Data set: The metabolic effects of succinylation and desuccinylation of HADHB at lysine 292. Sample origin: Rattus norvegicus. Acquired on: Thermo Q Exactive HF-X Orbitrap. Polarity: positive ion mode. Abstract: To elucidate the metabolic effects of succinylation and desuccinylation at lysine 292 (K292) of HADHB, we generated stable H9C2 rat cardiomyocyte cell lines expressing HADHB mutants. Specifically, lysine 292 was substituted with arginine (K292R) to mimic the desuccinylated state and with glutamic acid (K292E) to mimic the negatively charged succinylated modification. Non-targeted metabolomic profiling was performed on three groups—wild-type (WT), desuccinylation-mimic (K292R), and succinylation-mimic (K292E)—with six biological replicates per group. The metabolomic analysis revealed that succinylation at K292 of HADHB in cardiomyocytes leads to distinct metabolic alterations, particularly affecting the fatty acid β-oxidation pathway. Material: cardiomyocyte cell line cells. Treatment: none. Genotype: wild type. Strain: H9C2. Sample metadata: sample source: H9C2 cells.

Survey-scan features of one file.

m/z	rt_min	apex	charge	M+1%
80.0500	0.12	8.2e6	-	-
111.5191	0.13	8.5e5	-	-
80.0500	0.31	9.0e6	-	-
80.0500	0.38	8.4e6	-	-
80.0500	0.51	8.9e6	-	-
85.0765	0.55	1.9e6	-	-
129.5944	0.58	2.3e6	-	-
320.2181	0.58	2.1e6	-	-
391.6738	0.58	1.6e6	-	-
215.9942	0.58	1.3e6	-	-
155.9931	0.58	9.4e5	-	-
165.0512	0.60	9.9e6	1	13
82.5377	0.60	6.4e6	-	-
306.1374	0.60	5.6e6	-	-
377.6762	0.60	5.2e6	-	-
138.1072	0.60	5.1e6	-	-
117.0785	0.60	5.0e6	-	-
458.7021	0.60	4.5e6	2	34
123.0406	0.60	3.5e6	-	-
110.5223	0.60	2.9e6	-	-
158.1655	0.60	2.4e6	-	-
95.0445	0.60	2.4e6	-	-
184.0457	0.60	2.3e6	-	-
94.5463	0.60	2.0e6	-	-
142.0353	0.60	2.0e6	-	-
132.5789	0.60	1.9e6	-	-
108.0736	0.60	1.9e6	-	-
97.0290	0.60	1.8e6	-	-
310.6488	0.60	1.7e6	-	-
156.9774	0.60	1.6e6	-	-
83.5364	0.60	1.5e6	-	-
304.1508	0.60	1.5e6	-	-
98.0969	0.60	1.4e6	-	-
101.1076	0.60	1.3e6	-	-
97.5147	0.60	1.2e6	-	-
233.1503	0.60	1.2e6	-	-
100.0250	0.60	1.1e6	-	-
189.0999	0.60	1.0e6	-	-
182.4523	0.60	9.1e5	-	-
307.6524	0.61	3.3e6	-	-
300.6463	0.61	3.1e6	-	-
168.4444	0.61	2.3e6	-	-
109.5972	0.61	1.9e6	-	-
200.0939	0.61	1.6e6	-	-
146.1091	0.61	1.6e6	-	-
176.0916	0.61	1.4e6	-	-
99.0142	0.61	1.2e6	-	-
240.4486	0.62	7.2e6	3	44
278.9539	0.62	7.1e6	-	-
360.9571	0.62	6.7e6	-	-
140.0680	0.62	4.3e6	-	-
163.0840	0.62	3.5e6	-	-
196.9515	0.62	2.1e6	-	-
135.0025	0.63	5.7e6	-	-
263.1466	0.63	5.3e6	-	-
299.0089	0.63	3.9e6	-	-
189.1418	0.63	3.0e6	-	-
195.0994	0.63	2.5e6	-	-
309.1659	0.63	2.4e6	-	-
85.0846	0.63	2.3e6	-	-
104.9822	0.63	2.2e6	-	-
600.2848	0.63	2.1e6	-	-
132.9871	0.63	1.7e6	-	-
638.5145	0.64	9.1e6	-	-
926.0296	0.64	8.5e6	-	-
720.5225	0.64	8.2e6	-	-
683.0951	0.64	8.2e6	-	-
597.5152	0.64	6.6e6	-	-
505.0732	0.64	4.1e6	-	-
309.2034	0.64	2.1e6	-	-
136.9403	0.64	1.6e6	-	-
177.0611	0.66	1.1e7	-	-
519.0912	0.66	1.1e7	-	-
694.9867	0.66	8.8e6	-	-
273.0790	0.66	8.1e6	-	-
254.9828	0.66	7.0e6	-	-
437.0844	0.66	6.9e6	-	-
587.0768	0.66	5.9e6	-	-
341.0665	0.66	5.9e6	-	-
348.9904	0.66	5.8e6	-	-
845.0274	0.66	5.0e6	-	-
556.5110	0.66	4.4e6	-	-
847.1043	0.66	4.3e6	-	-
325.1598	0.66	4.2e6	-	-
75.4444	0.66	4.1e6	-	-
273.1420	0.66	4.1e6	-	-
239.0895	0.66	3.9e6	-	-
115.0869	0.66	3.7e6	-	-
423.0698	0.66	3.7e6	-	-
87.7485	0.66	3.3e6	-	-
200.0408	0.66	3.2e6	-	-
110.0714	0.66	3.0e6	-	-
108.2485	0.66	2.9e6	-	-
614.3010	0.66	2.4e6	-	-
213.1100	0.66	2.3e6	-	-
237.1463	0.66	2.2e6	-	-
87.7515	0.66	1.9e6	-	-
171.0999	0.66	1.9e6	-	-
352.9851	0.66	1.7e6	-	-
179.1049	0.66	1.3e6	-	-
377.2759	0.66	1.2e6	-	-
155.0788	0.67	1.1e7	-	-
239.1613	0.67	1.1e7	-	-
125.0210	0.67	8.4e6	-	-
308.2177	0.67	7.5e6	1	22
178.0583	0.67	4.2e6	-	-
183.0625	0.67	3.6e6	-	-
111.0531	0.67	3.1e6	-	-
555.9687	0.67	2.8e6	-	-
173.0787	0.67	2.6e6	-	-
204.9673	0.67	2.4e6	-	-
181.0831	0.67	2.2e6	-	-
615.1354	0.67	2.2e6	-	-
467.1036	0.68	4.3e6	-	-
215.2230	0.68	3.2e6	-	-
197.0781	0.68	2.1e6	-	-
138.0526	0.68	1.9e6	-	-
541.1235	0.68	1.6e6	-	-
178.0085	0.69	5.1e6	-	-
408.9595	0.69	3.4e6	-	-
166.9340	0.69	3.3e6	-	-
304.8270	0.71	7.5e6	-	-
238.8635	0.71	5.7e6	-	-
202.9032	0.71	5.7e6	-	-
284.9061	0.71	5.0e6	-	-
178.9454	0.71	2.3e6	-	-
469.1004	0.71	1.3e6	-	-
454.7208	0.72	1.1e7	-	-
374.7790	0.72	9.5e6	-	-
434.7397	0.72	9.5e6	-	-
228.0365	0.72	8.4e6	-	-
378.7773	0.72	7.2e6	-	-
436.7377	0.72	6.9e6	-	-
518.6720	0.72	6.6e6	-	-
576.6295	0.72	6.0e6	-	-
432.7419	0.72	5.9e6	-	-
285.9963	0.72	5.8e6	-	-
274.8387	0.72	5.4e6	-	-
460.7148	0.72	5.3e6	-	-
320.8189	0.72	4.9e6	-	-
298.8189	0.72	4.6e6	-	-
414.7331	0.72	4.0e6	-	-
276.8358	0.72	3.7e6	-	-
416.7305	0.72	3.5e6	-	-
266.0108	0.72	2.6e6	-	-
288.0586	0.72	2.4e6	-	-
168.9637	0.72	2.2e6	-	-
452.7087	0.72	2.1e6	-	-
358.7730	0.72	1.9e6	-	-
632.5966	0.73	9.2e6	-	-
690.5531	0.73	8.0e6	-	-
452.7422	0.73	7.4e6	-	-
688.5604	0.73	6.9e6	-	-
472.6923	0.73	6.4e6	-	-
494.6484	0.73	5.2e6	-	-
264.0140	0.73	5.2e6	-	-
530.6532	0.73	4.8e6	-	-
590.6123	0.73	3.9e6	-	-
648.5710	0.73	3.9e6	-	-
750.5095	0.73	3.8e6	-	-
474.6894	0.73	3.7e6	-	-
532.6491	0.73	3.3e6	-	-
392.7519	0.73	2.5e6	-	-
334.7939	0.73	2.5e6	-	-
332.7972	0.73	2.4e6	-	-
438.7326	0.73	2.0e6	-	-
486.6567	0.74	9.7e6	-	-
154.8801	0.74	9.1e6	-	-
504.6298	0.74	9.0e6	-	-
604.5694	0.74	8.9e6	-	-
564.5830	0.74	8.7e6	-	-
572.6445	0.74	8.6e6	-	-
386.7150	0.74	8.4e6	-	-
566.5824	0.74	8.3e6	-	-
782.4414	0.74	8.1e6	-	-
508.6247	0.74	7.6e6	-	-
450.6659	0.74	7.5e6	-	-
780.4487	0.74	7.1e6	-	-
664.5266	0.74	7.1e6	-	-
622.5402	0.74	7.0e6	-	-
624.5375	0.74	7.0e6	-	-
392.7063	0.74	6.5e6	-	-
156.8773	0.74	6.4e6	-	-
562.5853	0.74	6.4e6	-	-
444.6723	0.74	6.3e6	-	-
666.5255	0.74	6.3e6	-	-
216.8337	0.74	6.0e6	-	-
436.6888	0.74	5.2e6	-	-
179.9328	0.74	5.2e6	-	-
662.5315	0.74	5.1e6	-	-
798.4138	0.74	5.0e6	-	-
114.8934	0.74	4.8e6	-	-
334.7479	0.74	4.7e6	-	-
510.6215	0.74	4.5e6	-	-
668.5213	0.74	4.4e6	-	-
620.5427	0.74	4.4e6	-	-
544.6169	0.74	4.4e6	-	-
682.5012	0.74	4.3e6	-	-
796.4162	0.74	4.2e6	-	-
568.5792	0.74	4.0e6	-	-
